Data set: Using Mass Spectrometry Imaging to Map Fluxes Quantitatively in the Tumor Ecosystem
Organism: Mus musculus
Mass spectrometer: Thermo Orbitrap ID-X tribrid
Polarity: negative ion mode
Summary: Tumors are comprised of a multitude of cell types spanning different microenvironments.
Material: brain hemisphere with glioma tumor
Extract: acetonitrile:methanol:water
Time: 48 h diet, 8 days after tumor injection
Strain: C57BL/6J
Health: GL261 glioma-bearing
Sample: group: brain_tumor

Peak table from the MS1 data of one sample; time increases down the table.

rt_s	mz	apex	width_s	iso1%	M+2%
409	117.928	2.3e3	16	-	-
409	179.056	2.3e3	18	-	-
409	114.056	1.9e3	45	-	-
409	205.035	1.8e3	11	-	-
409	189.040	1.7e3	14	-	-
409	143.108	1.7e3	16	-	-
409	103.999	1.3e3	28	-	-
411	93.001	2.2e4	18	-	-
411	211.001	1.6e4	11	-	-
411	128.035	1.5e4	24	-	-
411	274.104	1.4e4	11	11	-
411	166.014	9.7e3	11	-	-
411	116.046	7.6e3	11	-	-
411	236.030	7.5e3	13	-	-
411	444.067	6.8e3	7	-	-
411	145.014	6.3e3	18	-	-
411	87.009	5.9e3	29	-	-
411	251.003	5.8e3	7	-	-
411	100.986	5.1e3	20	-	-
411	173.009	5.1e3	13	-	-
411	117.023	4.2e3	9	-	-
411	233.078	4.2e3	9	-	-
411	270.968	4.0e3	7	-	-
411	702.157	3.4e3	7	-	-
411	328.981	3.3e3	9	-	-
411	203.067	2.9e3	9	-	-
411	144.975	2.6e3	27	-	-
411	214.058	2.4e3	5	-	-
411	138.980	2.2e3	15	-	-
411	122.025	1.8e3	18	-	-
411	253.217	1.6e3	15	-	-
411	116.959	1.6e3	26	-	-
411	239.140	1.6e3	24	-	-
411	247.049	1.5e3	15	-	-
411	94.001	1.4e3	15	-	-
411	207.014	1.4e3	22	-	-
411	188.056	1.3e3	13	-	-
411	154.087	1.3e3	18	-	-
412	166.054	1.3e4	26	7	-
412	174.087	1.3e4	6	15	-
